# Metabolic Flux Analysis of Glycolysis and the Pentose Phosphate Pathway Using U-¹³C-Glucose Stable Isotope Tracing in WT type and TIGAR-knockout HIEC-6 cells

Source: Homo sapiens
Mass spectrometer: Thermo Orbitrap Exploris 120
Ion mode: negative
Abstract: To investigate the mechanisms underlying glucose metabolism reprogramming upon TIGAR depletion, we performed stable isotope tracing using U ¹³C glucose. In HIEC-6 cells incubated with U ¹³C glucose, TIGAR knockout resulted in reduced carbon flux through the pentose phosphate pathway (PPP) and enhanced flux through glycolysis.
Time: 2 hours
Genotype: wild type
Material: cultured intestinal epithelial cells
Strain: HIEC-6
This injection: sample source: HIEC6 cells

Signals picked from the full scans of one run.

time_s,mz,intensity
220,143.0350,4.7e5
220,198.0884,4.7e5
220,173.0567,4.4e5
220,226.0833,2.3e5
221,112.9225,4.3e5
221,258.1095,4.1e5
221,282.0498,2.1e5
222,254.9679,1.2e6
222,548.8990,6.5e5
222,333.9507,5.8e5
222,168.9892,5.6e5
222,431.9275,5.5e5
222,336.9710,5.0e5
222,529.9045,4.4e5
222,686.8110,3.7e5
222,238.9939,3.6e5
222,332.9529,2.8e5
222,450.9219,1.5e6
222,646.8759,5.6e5
222,434.9479,3.2e5
222,744.8530,3.0e5
222,784.7881,2.7e5
223,191.9838,6.8e5
223,130.0874,4.9e5
223,136.0518,2.9e5
223,99.0088,2.8e5
223,588.8341,2.7e5
223,882.7651,2.2e5
223,688.8089,2.0e5
223,89.0429,1.3e6
223,105.0378,1.1e6
223,161.0455,1.0e6
223,123.0484,8.7e5
223,143.0350,6.3e5
223,167.0657,6.1e5
223,87.0087,5.9e5
223,131.0350,4.2e5
223,95.0138,3.8e5
223,149.0551,3.8e5
223,83.0138,3.4e5
223,90.0188,3.0e5
223,187.0724,2.0e5
223,119.0350,1.3e6
223,173.0568,6.2e5
223,73.0295,5.8e5
223,177.0405,3.2e5
223,100.0306,2.8e5
223,183.0606,2.4e5
223,76.0396,2.4e5
223,129.0194,2.0e5
224,116.9286,5.5e5
224,216.0990,2.8e5
224,273.1205,2.3e5
224,373.1254,6.9e5
224,367.1053,6.6e5
224,112.9856,6.2e5
224,307.0843,3.7e5
224,119.0170,2.0e5
224,311.0977,2.0e5
225,132.9464,7.7e5
225,98.9490,3.3e5
225,313.1044,2.0e5
225,74.0247,2.0e5
225,191.9838,6.8e5
225,261.9786,2.1e5
225,83.0251,2.0e5
226,148.0074,1.1e6
226,132.9464,5.3e5
226,86.0070,3.6e5
226,70.9835,3.6e5
226,165.8373,3.0e5
226,98.9491,5.7e5
226,159.9392,4.6e5
227,236.9768,4.5e5
227,212.0234,4.0e5
227,236.9528,3.1e5
227,98.9491,6.0e5
227,195.9058,3.3e5
227,112.9225,3.2e5
227,100.9461,1.9e5
228,160.9363,3.1e5
228,211.0823,2.0e5
228,116.9725,6.7e5
228,191.9838,6.6e5
228,92.9280,3.8e5
229,217.0030,6.3e5
229,132.9002,3.9e5
229,187.8847,2.3e5
229,118.9695,2.2e5
229,190.9860,3.0e5
230,92.9280,4.3e5
230,94.9251,3.0e5
230,116.9725,6.8e5
230,119.9470,2.0e5
230,170.8332,1.9e5
230,236.9713,1.8e6
230,98.9490,4.1e5
230,164.8396,2.0e5
231,135.8948,1.4e6
231,162.8425,2.6e5
231,167.8344,8.1e5
231,132.9002,8.3e5
231,117.9287,4.9e5
231,218.9583,2.6e5
232,295.0501,1.3e6
232,191.9838,8.2e5
232,170.8332,7.6e5
232,137.8919,5.8e5
232,160.9355,5.6e5
232,338.0430,5.1e5
232,168.8362,4.4e5
232,172.8300,3.7e5
232,167.8344,1.8e6
232,322.0690,1.5e6
232,216.8537,1.1e6
232,311.0240,8.7e5
232,146.8634,5.5e5
232,238.9688,3.2e5
232,192.8563,3.2e5
232,153.8686,1.8e5
232,335.0685,1.5e6
232,190.8593,6.1e5
232,130.0874,5.0e5
232,156.9123,2.0e5
232,571.1045,1.9e5
232,392.9818,4.6e5
232,595.1491,2.5e5
232,112.0517,1.8e5
233,187.8848,3.6e5
233,209.1547,3.2e5
233,85.5790,3.2e5
233,156.9446,4.1e5
233,757.2521,3.9e5
233,1011.3243,3.7e5
233,790.2028,2.6e5
233,499.1676,1.3e6
233,735.2713,4.3e5
233,774.2297,3.7e5
234,335.0222,1.2e6
234,240.0988,9.0e5
234,355.0277,7.4e5
234,236.8440,7.2e5
234,283.2643,4.8e5
234,272.0541,1.8e6
234,511.2189,1.4e6
234,531.1097,7.7e5
234,281.0983,5.9e5
234,713.2887,5.6e5
234,607.1136,5.0e5
234,370.9227,2.9e5
234,237.3373,7.8e5
234,132.0303,5.2e5
234,102.0196,4.6e5
234,237.3056,4.3e5
234,354.0300,1.7e6
234,255.2330,1.0e6
234,236.8764,4.7e5
234,241.0912,4.0e5
235,353.0321,1.2e6
235,478.1892,1.1e6
235,532.1075,8.1e5
235,567.2247,7.5e5
235,136.0072,6.5e5
235,494.1925,6.0e5
235,235.0757,3.4e5
235,93.9721,3.3e5
235,411.1555,1.3e6
235,339.0131,1.0e6
235,567.2362,7.5e5
235,267.0655,4.8e5
235,129.0387,3.4e5
235,384.9715,5.6e5
235,272.9821,1.0e6
235,330.9892,2.8e5
236,789.2003,6.4e5
236,209.1547,3.9e5
236,116.0717,3.6e5
236,773.2267,9.5e5
236,168.9893,8.7e5
236,447.1759,4.8e5
236,112.9225,3.6e5
236,161.9137,3.5e5
236,1011.3243,2.8e5
236,108.0294,4.9e5
236,99.9258,4.5e5
236,85.5790,4.2e5
236,370.9592,3.6e5
236,165.0508,3.3e5
236,504.0497,3.0e5
236,85.4681,2.2e5
237,216.8537,1.5e6
237,167.8344,1.3e6
237,331.9827,1.0e6
237,144.8664,9.5e5
237,757.2524,6.4e5
237,217.8539,3.8e5
237,190.9859,2.9e5
237,98.0247,2.0e5
237,365.9473,1.9e5
237,392.9817,5.2e5
